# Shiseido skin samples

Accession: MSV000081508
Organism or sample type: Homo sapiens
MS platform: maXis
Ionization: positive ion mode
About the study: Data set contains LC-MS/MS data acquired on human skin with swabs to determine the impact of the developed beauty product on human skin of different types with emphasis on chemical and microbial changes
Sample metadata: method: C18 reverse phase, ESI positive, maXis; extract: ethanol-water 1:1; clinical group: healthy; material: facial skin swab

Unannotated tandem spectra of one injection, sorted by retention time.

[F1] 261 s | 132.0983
Dominant	132.100
Major	86.097
Minor	108.959
Trace	113.962

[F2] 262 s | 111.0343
Dominant	99.007
Major	81.939, 92.985

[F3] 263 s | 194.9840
Dominant	176.978
Major	155.975
Minor	97.991, 125.985, 158.969, 177.002, 187.927
Trace	135.037

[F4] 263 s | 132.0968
Dominant	86.095, 90.950, 108.038, 113.957

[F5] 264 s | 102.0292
Dominant	97.026
Major	84.960, 88.022, 90.019

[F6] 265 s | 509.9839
Dominant	507.493
Major	167.144, 267.229, 292.929, 331.155, 359.956, 397.929, 412.340, 413.895, 490.864, 491.969, 507.306, 507.990, 508.319

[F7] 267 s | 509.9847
Dominant	507.493
Minor	168.980, 424.471, 454.380, 498.486, 498.985, 507.294, 507.997
Trace	170.973, 246.866, 343.046, 413.916, 497.493, 508.375

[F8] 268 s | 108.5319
Dominant	90.946
Major	88.022, 97.863
Minor	99.019

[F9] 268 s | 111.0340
Dominant	88.022
Major	87.006, 97.031, 105.018
Trace	84.961, 98.998, 99.068

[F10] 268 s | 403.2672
Dominant	270.243
Minor	271.245
Trace	243.087, 270.282, 347.242, 370.877, 381.184, 389.251, 400.345, 401.227

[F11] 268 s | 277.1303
Dominant	218.913, 230.933, 256.023, 257.119
Major	219.061, 236.948, 266.948
Minor	177.042, 265.018, 268.137, 269.734

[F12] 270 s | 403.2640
Dominant	226.216
Minor	227.218, 270.240, 284.225
Trace	262.913, 271.249, 285.232, 324.941, 328.286, 342.238, 355.186, 395.170, 396.838, 401.230

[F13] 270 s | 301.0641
Dominant	255.154
Major	188.977, 261.129, 281.975, 283.862, 290.139, 299.162
Minor	273.155, 282.906, 298.101, 298.727

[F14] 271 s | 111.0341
Dominant	98.513, 99.530
Major	89.506, 90.524, 97.030, 108.531
Minor	100.505
Trace	89.556

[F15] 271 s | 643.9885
Dominant	147.101, 243.096, 357.239, 582.545, 615.974, 627.456
Major	103.072, 132.062, 134.092, 331.177, 333.110, 367.256, 568.896, 633.649

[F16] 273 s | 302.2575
Dominant	266.247
Major	226.217, 267.248
Minor	109.103, 236.240, 248.232, 249.220, 284.260
Trace	86.056, 206.188, 234.223, 236.119, 268.247, 284.224

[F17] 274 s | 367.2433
Dominant	351.223
Major	187.000, 189.007, 234.185, 235.864, 247.189, 283.100, 308.978, 310.264, 321.843, 331.277, 350.195, 365.132, 365.187

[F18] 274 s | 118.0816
Dominant	101.022

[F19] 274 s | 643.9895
Dominant	164.081, 211.131, 241.095, 341.246, 377.163, 385.174, 406.716, 416.017, 468.075, 493.498, 498.339, 531.819, 542.869, 641.281

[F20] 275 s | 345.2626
Dominant	226.216
Minor	227.220

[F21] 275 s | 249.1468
Dominant	146.115, 190.107
Major	112.086, 114.100, 128.068, 128.108, 130.096, 185.902, 193.121, 197.963, 202.921, 203.060, 203.916, 229.999

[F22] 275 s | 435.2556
Dominant	433.247
Major	103.078, 143.109, 227.127, 229.119, 319.184, 342.874, 356.204, 369.832, 375.885, 379.168, 398.129
Minor	227.087, 345.182

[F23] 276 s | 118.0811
Dominant	100.020

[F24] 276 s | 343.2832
Dominant	240.231
Minor	241.235
Trace	226.215

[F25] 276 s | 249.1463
Dominant	204.909, 245.140
Major	146.112, 153.018, 190.108, 196.122, 197.119, 247.093
Minor	194.906, 247.168

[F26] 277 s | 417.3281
Dominant	229.147, 308.917, 358.291, 361.142, 399.238
Major	93.072, 103.076, 123.081, 123.114, 340.931, 382.239, 390.846, 397.846, 400.245

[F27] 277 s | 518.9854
Dominant	498.995, 507.504
Major	155.102, 254.138, 395.997, 498.500, 498.823, 517.273, 517.314
Minor	301.139, 451.981, 480.324, 493.455, 507.992

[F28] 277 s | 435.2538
Dominant	275.140, 433.244
Major	140.085, 207.111, 229.966, 246.936, 249.115, 272.986, 329.362, 366.268, 369.867, 418.126, 419.221, 433.695

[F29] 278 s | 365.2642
Dominant	307.271
Major	262.213
Minor	126.053, 240.231, 241.233, 263.214, 308.275
Trace	321.288

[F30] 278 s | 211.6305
Dominant	209.139
Major	191.124, 201.144
Minor	83.049, 195.127, 200.117, 203.054

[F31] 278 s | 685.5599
Dominant	240.231
Major	241.236, 343.293
Minor	344.291, 404.850
Trace	211.060, 221.082, 243.113, 303.104, 385.028, 558.766, 637.846, 667.348, 682.420

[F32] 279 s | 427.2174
Dominant	99.987, 173.134, 237.023, 238.113, 263.883, 272.025, 329.877, 341.856, 351.886, 399.251
Major	223.091, 323.148, 341.306, 368.902

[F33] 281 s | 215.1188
Dominant	105.054
Minor	110.103
Trace	123.061, 151.956, 158.048

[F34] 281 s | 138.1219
Dominant	102.969
Major	84.958, 120.977
Minor	95.070, 119.095, 121.103, 129.061

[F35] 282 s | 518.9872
Dominant	517.309
Major	385.104, 498.495, 498.653, 507.492, 508.001
Minor	268.961, 318.929, 319.804, 368.964, 393.810, 444.285, 463.910, 484.317

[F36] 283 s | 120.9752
Dominant	84.959, 102.970
Major	99.529
Minor	118.526

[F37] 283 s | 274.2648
Dominant	105.058, 254.124, 263.911
Major	157.056, 158.926, 184.987, 204.936, 230.248, 243.090, 256.270
Minor	264.160
Trace	209.135

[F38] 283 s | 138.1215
Dominant	84.959
Major	102.970, 120.983

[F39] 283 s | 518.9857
Dominant	498.490, 507.495
Major	127.140, 209.137, 507.997, 515.965, 516.498, 517.314
Minor	239.162, 279.155, 284.685, 341.069, 499.557, 510.160

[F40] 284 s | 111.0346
Dominant	100.032
Major	79.016, 92.941

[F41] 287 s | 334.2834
Dominant	225.897, 295.871, 298.259, 316.282
Major	148.978, 183.964, 204.852, 213.195, 279.240, 290.890, 299.173, 317.286, 332.187, 332.221

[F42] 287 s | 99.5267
Dominant	97.027
Major	87.007
Minor	88.018

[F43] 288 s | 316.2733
Dominant	280.267
Major	298.272
Minor	183.125, 191.097, 197.188, 250.255, 252.141, 256.095, 259.124, 263.237, 263.282, 278.251, 281.263, 309.119

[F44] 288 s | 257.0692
Dominant	133.065, 134.066, 200.117, 212.907
Major	194.023, 239.956, 248.938, 254.259
Minor	228.907, 241.178

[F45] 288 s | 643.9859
Dominant	133.083
Major	87.042, 125.094, 158.090, 177.113, 189.040, 477.127, 489.811, 529.745, 541.762, 547.280, 560.757, 569.719, 610.362

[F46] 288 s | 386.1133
Dominant	215.093, 229.109, 368.874, 370.351
Major	103.074, 213.090, 231.119, 268.877, 273.842, 284.862, 304.158, 368.983, 369.119, 379.187

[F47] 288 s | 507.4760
Dominant	498.495
Major	133.085, 322.180, 329.153, 369.878, 378.379, 385.107, 449.822, 454.952, 455.344, 473.808, 480.485, 486.866, 505.353

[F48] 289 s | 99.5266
Dominant	90.525
Major	92.177, 97.004, 97.028

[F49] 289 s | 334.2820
Dominant	298.271, 316.285
Major	255.006, 280.266
Minor	95.084, 181.122, 199.153, 215.061, 229.114, 246.863, 248.089, 250.254, 274.918, 317.289

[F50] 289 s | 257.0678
Dominant	203.056, 214.027, 247.920
Major	159.136, 197.072, 202.112, 205.030, 213.110
Minor	247.119

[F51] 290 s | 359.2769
Dominant	226.215
Major	254.249
Minor	129.051, 177.091, 217.087, 240.244, 263.875, 287.266, 338.896
Trace	171.080, 176.969, 227.214, 298.226, 324.287

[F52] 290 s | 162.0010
Dominant	125.985
Major	84.959, 138.996, 144.003, 152.095
Minor	120.977

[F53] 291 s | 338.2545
Dominant	140.041
Major	322.228
Minor	235.090, 240.232, 295.083, 308.910, 312.672, 321.018, 323.209, 336.664
Trace	199.121, 285.093, 302.943, 335.126

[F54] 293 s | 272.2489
Dominant	254.246
Minor	99.046, 224.236, 236.242, 242.083, 255.248
Trace	163.076, 195.178

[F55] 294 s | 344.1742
Dominant	162.019
Minor	240.233
Trace	163.021, 226.212, 227.223, 241.235

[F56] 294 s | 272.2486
Dominant	254.249
Minor	95.087, 96.088, 170.963, 195.917, 224.227, 234.943, 256.263, 261.912, 262.750
Trace	225.237, 244.914, 255.266, 262.709

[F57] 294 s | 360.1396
Dominant	226.214
Minor	198.112, 227.164, 233.010, 241.151, 255.246, 271.046, 287.263, 288.198, 322.932, 342.145, 343.240
Trace	227.222, 262.915

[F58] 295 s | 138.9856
Dominant	102.969
Major	84.958, 120.982

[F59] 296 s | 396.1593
Dominant	378.162
Major	360.150
Minor	379.164
Trace	240.229, 266.182

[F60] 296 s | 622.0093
Dominant	133.083, 177.110, 540.005
Major	187.072, 233.077, 270.988, 277.150, 360.156, 378.155, 452.183, 524.901, 547.248, 600.690, 619.351
